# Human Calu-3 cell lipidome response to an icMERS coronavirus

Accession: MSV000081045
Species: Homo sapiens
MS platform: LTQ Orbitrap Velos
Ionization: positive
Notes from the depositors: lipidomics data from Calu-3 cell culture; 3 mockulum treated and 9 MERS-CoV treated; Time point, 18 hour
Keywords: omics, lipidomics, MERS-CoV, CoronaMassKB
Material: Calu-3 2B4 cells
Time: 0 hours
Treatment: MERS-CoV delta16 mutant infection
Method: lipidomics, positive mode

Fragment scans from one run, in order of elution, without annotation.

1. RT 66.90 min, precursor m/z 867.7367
184.0735   100 | 684.6630   57 | 808.6532   33 | 146.9824   21 | 185.0773   8 | 699.4130   5 | 726.6637   5 | 207.9975   5 | 704.6595   5 | 120.9668   4 | 172.0689   4 | 360.1579   3 | 117.0625   3 | 337.2256   3 | 855.5337   3 | 586.0649   3 | 544.8812   3 | 232.9803   3

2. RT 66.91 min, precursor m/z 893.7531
184.0735   100 | 146.9817   15 | 185.0766   9 | 524.5699   9 | 411.8179   6 | 677.0604   5 | 124.9998   5 | 397.3588   5 | 422.3333   5 | 404.0229   5 | 303.6841   5 | 324.3590   4 | 493.2688   4 | 606.7085   4 | 472.9417   4 | 311.0535   4 | 727.6818   4

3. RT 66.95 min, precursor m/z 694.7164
676.6902   100 | 636.7173   78 | 677.6676   28 | 338.3472   21 | 337.2819   15 | 339.4204   11 | 631.8425   9 | 311.3311   7 | 352.4288   7 | 675.7623   6 | 658.6282   5 | 309.3637   5 | 634.7688   5 | 659.8430   5 | 327.2852   4 | 647.8214   4 | 618.6564   4 | 253.1257   4 | 396.4390   4 | 424.3982   3 | 184.1681   3 | 678.4724   3 | 685.7187   3 | 407.4057   3 | 411.4844   3 | 651.7349   3 | 324.3688   3 | 660.8557   2 | 211.0906   2 | 564.6484   2 | 382.2379   2 | 285.3572   2 | 383.4529   2 | 369.3528   2 | 510.5757   2 | 630.8085   2

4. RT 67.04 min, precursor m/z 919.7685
184.0734   100 | 146.9818   19 | 639.1452   14 | 737.6441   14 | 715.6729   7 | 550.5941   7 | 832.5935   6 | 185.0772   4 | 171.1019   4 | 888.6804   3 | 150.1641   3 | 557.2585   3 | 358.3975   3 | 728.9702   3 | 324.3433   3 | 684.5867   3 | 116.9596   2 | 155.9445   2

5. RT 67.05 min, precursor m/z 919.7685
859.5999   100 | 901.8635   99 | 639.1912   57 | 550.6384   52 | 860.6457   48 | 861.7883   46 | 900.9626   43 | 831.6136   36 | 637.3426   26 | 832.7639   21 | 884.7464   21 | 648.6230   19 | 577.5036   17 | 883.8960   14 | 549.5776   13 | 663.7204   12 | 647.5923   12 | 646.5201   11 | 837.7809   11 | 735.7765   11 | 633.5532   11 | 736.7988   11 | 619.0832   10 | 737.7319   10 | 902.7246   9 | 854.5300   9 | 645.7893   7 | 620.6969   7 | 640.2977   7 | 635.6552   6 | 809.8250   6 | 835.9227   6 | 883.1819   6 | 578.6346   6 | 551.9075   5 | 827.8759   5

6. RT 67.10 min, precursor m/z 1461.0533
875.5398   100 | 873.5970   100 | 861.6101   73 | 885.5902   71 | 887.5536   59 | 871.5975   56 | 859.5258   48 | 855.4565   39 | 899.7418   36 | 886.5701   35 | 863.5010   27 | 841.4114   23 | 601.6132   22 | 1444.1855   22 | 587.6169   20 | 881.5895   19 | 867.4337   19 | 577.5480   18 | 575.6056   18 | 853.5455   18 | 884.6300   17 | 589.6301   17 | 563.7136   15 | 868.5770   15 | 599.5903   15 | 869.4791   14 | 877.6426   13 | 878.4797   13 | 860.6694   13 | 854.5194   11 | 1386.0184   10 | 901.6664   10 | 872.5320   9 | 1302.4044   8 | 1402.2140   8 | 876.5348   8

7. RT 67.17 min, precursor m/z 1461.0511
885.6542   100 | 886.6936   93 | 871.4762   85 | 872.5538   83 | 1443.4531   71 | 868.5969   45 | 857.6261   43 | 1442.6110   43 | 867.6254   43 | 858.8617   42 | 849.7378   38 | 860.6937   30 | 884.3804   22 | 1401.0846   22 | 902.5685   22 | 578.6223   20 | 840.3776   20 | 898.7032   20 | 897.4708   20 | 874.9385   19 | 877.6774   19 | 1387.3882   19 | 1399.4640   19 | 603.5517   19 | 854.5907   18 | 850.6304   17 | 1305.3188   16 | 575.6049   16 | 1122.9506   16 | 853.6696   15 | 862.6637   15 | 876.6024   14 | 882.6704   14 | 731.6865   13 | 848.8693   13 | 774.5388   13

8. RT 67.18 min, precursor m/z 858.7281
858.7261   100 | 183.9791   53 | 601.5161   16 | 281.1265   14 | 184.9730   12 | 575.4584   12 | 602.5049   11 | 717.7095   9 | 599.5468   9 | 576.5312   7 | 600.5662   6 | 840.8372   5 | 573.4706   4 | 185.9676   4 | 574.4416   3 | 282.1843   3 | 839.8762   2 | 603.4823   2 | 593.5912   2 | 799.6782   1 | 673.6057   1 | 798.8383   1 | 675.8274   1 | 771.5753   1 | 815.6598   1 | 594.5878   1

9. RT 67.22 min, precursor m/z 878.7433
603.6415   100 | 579.5972   66 | 819.7578   24 | 861.6291   10 | 604.5558   3 | 577.5915   2 | 467.4313   2 | 553.5995   2 | 731.6766   1 | 551.5779   1

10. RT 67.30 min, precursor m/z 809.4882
435.4641   100 | 417.4677   58 | 340.0021   17 | 792.5204   10 | 791.8156   6 | 319.3573   2 | 333.3401   2 | 749.6249   2 | 750.5867   2 | 361.3338   1 | 321.3392   1 | 347.4316   1 | 291.3309   1 | 433.7106   1 | 790.6195   1

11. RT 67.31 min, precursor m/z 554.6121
554.6157   100 | 297.3354   50 | 296.3324   38 | 535.6028   23 | 536.6060   7 | 298.3389   7 | 301.3302   6 | 300.3269   5 | 552.6145   3 | 283.3199   2

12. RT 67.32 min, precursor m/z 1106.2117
553.6128   100 | 552.6102   61 | 554.6157   46 | 296.3323   8 | 555.6176   6 | 297.3356   5 | 535.6027   3 | 534.5999   2 | 536.6060   1 | 298.3390   1

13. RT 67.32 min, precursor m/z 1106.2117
554.0741   100 | 553.1755   75 | 536.2141   3 | 537.8625   2 | 297.9282   2

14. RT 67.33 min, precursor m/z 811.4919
436.5123   100 | 435.5329   59 | 418.5073   52 | 437.4951   31 | 793.4231   26 | 340.0413   19 | 419.4971   15 | 751.6648   15 | 794.4272   12 | 752.7141   7 | 341.0579   7 | 792.2061   5 | 342.0272   5 | 184.0581   4 | 767.7849   3 | 627.6995   3 | 630.6461   3 | 809.9517   2 | 768.7833   2 | 628.7278   2 | 648.6443   2 | 333.3561   2 | 322.3817   1 | 319.3336   1 | 291.2969   1 | 292.2995   1 | 574.7139   1 | 306.3684   1 | 631.7518   1 | 750.7405   1

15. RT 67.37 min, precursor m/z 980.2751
281.0513   100 | 355.0699   90 | 221.0845   89 | 341.0179   88 | 149.0449   69 | 299.0617   68 | 359.0288   67 | 225.0430   44 | 415.0370   42 | 239.0952   27 | 285.0098   25 | 147.0657   22 | 429.0890   22 | 207.0325   16 | 400.9843   16 | 266.9991   14 | 344.9765   14 | 326.9659   10 | 475.0042   8 | 167.0557   6 | 295.1025   6 | 418.9942   4 | 503.1077   4 | 324.9854   3 | 209.0123   3 | 460.9500   3 | 489.0530   2 | 227.0200   2 | 223.0635   1 | 534.9752   1 | 265.0199   1 | 306.0081   1 | 399.0015   1 | 308.0063   1

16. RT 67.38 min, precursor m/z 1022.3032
1006.0522   100 | 1005.0706   56 | 965.2504   41 | 935.6453   29 | 840.7912   29 | 737.7006   24 | 988.1391   22 | 963.0244   20 | 987.1143   16 | 979.9050   15 | 978.0912   15 | 575.5601   14 | 713.6782   13 | 807.2679   13 | 504.6027   12 | 793.9260   12 | 945.7841   11 | 936.3802   10 | 920.0483   10 | 966.1180   10 | 860.0166   10 | 952.2984   9 | 769.7627   9 | 963.7406   9 | 941.1033   9 | 966.9685   9 | 836.8764   9 | 629.3974   9 | 462.3950   9 | 506.6609   9 | 677.8256   9 | 924.1240   8 | 658.6116   8 | 729.8627   8 | 749.4744   8 | 992.8976   8

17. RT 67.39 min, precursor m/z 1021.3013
1003.0458   100 | 552.6754   91 | 1004.0014   88 | 553.6827   87 | 613.6704   58 | 658.7164   40 | 961.8191   34 | 960.6625   34 | 574.6122   32 | 1004.8624   31 | 962.7470   25 | 659.7344   22 | 907.7547   20 | 963.9954   20 | 788.9431   16 | 461.4838   15 | 682.6249   14 | 909.8802   14 | 504.3646   13 | 876.9600   13 | 487.4136   13 | 612.6718   13 | 630.7795   12 | 721.7394   11 | 870.9193   11 | 585.4739   11 | 567.6564   11 | 854.8328   11 | 986.3325   10 | 629.7687   10 | 739.3910   9 | 958.8188   9 | 380.3574   9 | 656.6891   9 | 584.3995   9 | 626.4511   9

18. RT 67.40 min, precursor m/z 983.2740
149.0450   100 | 221.0845   79 | 281.0513   66 | 225.0431   55 | 299.0623   45 | 342.0186   42 | 282.0519   40 | 341.0185   40 | 285.0104   37 | 343.0160   28 | 300.0623   28 | 283.0489   27 | 147.0656   27 | 359.0283   26 | 222.0859   25 | 361.0275   22 | 360.0297   22 | 301.0583   21 | 355.0701   21 | 223.0802   19 | 226.0433   18 | 239.0957   18 | 266.9989   17 | 357.0672   15 | 286.0114   14 | 150.0442   14 | 356.0704   14 | 227.0399   12 | 207.0321   12 | 326.9638   12 | 167.0555   11 | 151.0416   11 | 344.9749   10 | 267.9981   10 | 400.9809   10 | 209.0116   9

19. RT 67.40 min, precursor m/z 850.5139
184.0733   100 | 791.5910   10 | 146.9819   6 | 274.9703   4 | 645.6139   3 | 667.6088   3 | 576.5100   3 | 752.5637   2 | 164.0091   2 | 124.9998   1 | 807.6249   1 | 185.0770   1 | 525.4326   1 | 380.4695   1 | 323.8951   1 | 769.7579   1 | 196.0780   1 | 372.8212   1 | 510.6991   1 | 313.9760   1 | 604.8056   1

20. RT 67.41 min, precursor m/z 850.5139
791.6234   100 | 576.5330   16 | 651.5601   16 | 183.9592   13 | 807.7489   13 | 832.8156   12 | 709.6180   8 | 790.7613   4 | 577.6547   4 | 752.6948   4 | 551.5793   3 | 667.7761   3 | 575.8079   3 | 274.9688   3 | 831.9993   3 | 751.7162   3 | 574.7019   3 | 815.6433   2 | 794.7253   2 | 833.7861   2 | 665.5893   2 | 645.7043   2 | 579.7177   2 | 768.7092   2 | 563.5036   2 | 661.7816   2 | 820.8460   2 | 603.5856   2 | 652.2088   2 | 787.8918   1 | 789.4818   1 | 793.4867   1 | 806.6986   1 | 792.4748   1 | 727.6695   1 | 749.6470   1

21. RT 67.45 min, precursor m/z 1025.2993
1007.9517   100 | 1006.9992   75 | 965.8049   43 | 947.4105   18 | 979.0763   17 | 964.6942   16 | 730.5734   15 | 949.2169   15 | 414.2440   15 | 951.9526   14 | 990.0823   14 | 988.9451   12 | 722.6898   11 | 908.8354   10 | 646.5317   10 | 534.8203   10 | 415.3566   9 | 967.8531   8 | 885.0515   8 | 981.9567   8 | 966.7698   8 | 392.6789   8 | 997.6288   8 | 879.8246   8 | 980.0696   8 | 962.9329   8 | 937.9883   8 | 693.3987   8 | 973.9838   8 | 963.8146   8 | 448.0152   7 | 768.6237   7 | 891.6218   7 | 968.8239   7 | 332.3738   7 | 740.3643   7

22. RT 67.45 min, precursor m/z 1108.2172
554.6149   100 | 555.6172   71 | 553.6123   67 | 556.6207   20 | 552.6093   16 | 297.3349   5 | 296.3317   3 | 298.3384   2 | 536.6050   2 | 535.6009   1 | 537.6073   1

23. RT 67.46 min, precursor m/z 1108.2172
554.0331   100 | 554.8084   79 | 555.5880   38 | 553.1139   32 | 556.5289   8

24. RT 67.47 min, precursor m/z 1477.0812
876.5593   100 | 875.6030   93 | 601.6833   41 | 602.6058   33 | 874.6354   22 | 873.5753   16 | 899.5880   10 | 900.6190   9 | 856.6185   9 | 878.6327   9 | 882.6787   9 | 877.6924   9 | 902.6410   8 | 855.4113   8 | 881.5928   6 | 604.5518   6 | 901.6084   6 | 600.6236   5 | 603.5753   4 | 857.5872   4 | 858.6094   4 | 849.6337   4 | 850.6824   4 | 599.6057   3 | 576.6069   3 | 872.5387   3 | 871.5255   3 | 577.7044   3 | 1194.9005   2 | 883.6116   2 | 575.6024   2 | 884.5979   2 | 1221.0154   2 | 627.6836   2 | 860.7931   1 | 802.6509   1

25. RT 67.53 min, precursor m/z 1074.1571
522.6573   100 | 552.6406   97 | 1055.9365   82 | 490.4005   50 | 487.4604   26 | 1057.0341   23 | 716.8369   23 | 717.8863   22 | 550.6143   20 | 1014.8182   17 | 1016.0191   14 | 462.3829   14 | 524.5840   10 | 1038.1779   9 | 707.6984   9 | 1013.9474   8 | 800.2087   8 | 1028.1368   7 | 852.7139   7 | 1016.9097   7 | 553.7736   7 | 684.5765   7 | 685.6105   6 | 657.6041   6 | 996.3156   6 | 933.8913   6 | 879.8075   5 | 498.5949   5 | 790.6650   5 | 997.7379   5 | 1019.0812   5 | 431.4034   5 | 497.3357   5 | 986.2225   5 | 626.7477   5 | 488.4454   4

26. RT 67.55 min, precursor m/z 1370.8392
1353.9258   100 | 819.9933   39 | 1312.3778   31 | 553.7808   30 | 1354.9298   29 | 820.9014   29 | 1311.5160   26 | 818.8107   25 | 552.8118   25 | 691.2235   24 | 852.1323   24 | 1303.4080   20 | 1335.0811   20 | 1052.1372   18 | 1119.0066   17 | 455.4015   17 | 1336.3019   17 | 768.9293   16 | 1258.1709   16 | 1309.1044   15 | 1255.3793   14 | 1283.3105   14 | 860.7009   14 | 1313.4760   14 | 1277.0580   14 | 1184.4822   14 | 1197.1163   13 | 492.4581   13 | 813.5420   13 | 1059.4819   13 | 779.4406   12 | 638.5477   12 | 974.9668   12 | 1298.2067   12 | 533.5203   12 | 573.6127   12

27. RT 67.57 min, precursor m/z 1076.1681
552.6082   100 | 524.5764   98 | 553.6115   22 | 525.5797   20 | 296.3315   6 | 268.3002   2 | 534.5975   2 | 506.5669   2

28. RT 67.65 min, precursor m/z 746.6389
552.7138   100 | 184.0069   25 | 605.6210   18 | 703.5722   5 | 728.8208   4 | 727.8513   2

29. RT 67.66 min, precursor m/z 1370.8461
818.8914   100 | 818.1194   55 | 1353.3420   37 | 1310.4879   30 | 819.9159   24 | 325.3076   19 | 810.9034   15 | 1334.1794   13 | 747.8148   13 | 337.2286   12 | 975.6543   12 | 1311.6106   11 | 1335.2830   10 | 1352.0831   10 | 1313.0175   10 | 753.6439   10 | 1157.5316   9 | 1336.1445   9 | 1197.1982   9 | 731.5273   9 | 788.6172   9 | 1119.8512   9 | 929.2665   9 | 716.5210   9 | 663.4506   8 | 1226.1632   8 | 1238.5806   8 | 817.1134   8 | 1298.9031   8 | 964.2048   8 | 1144.7744   8 | 547.3201   8 | 1207.1952   7 | 1295.2775   7 | 997.3282   7 | 926.9468   7

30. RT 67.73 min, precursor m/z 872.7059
183.9692   100 | 687.6967   13 | 854.8585   10 | 813.6954   6 | 853.9793   6 | 812.7436   4 | 855.6603   3 | 608.5677   3 | 184.8564   2 | 590.5569   2 | 731.7327   2 | 601.5040   2 | 281.1369   2 | 613.5335   2 | 615.5604   2 | 588.4500   2 | 504.4934   2 | 616.5661   2 | 587.5371   2 | 589.6226   2 | 814.7971   1 | 811.8529   1 | 617.5737   1 | 602.5424   1 | 548.4384   1
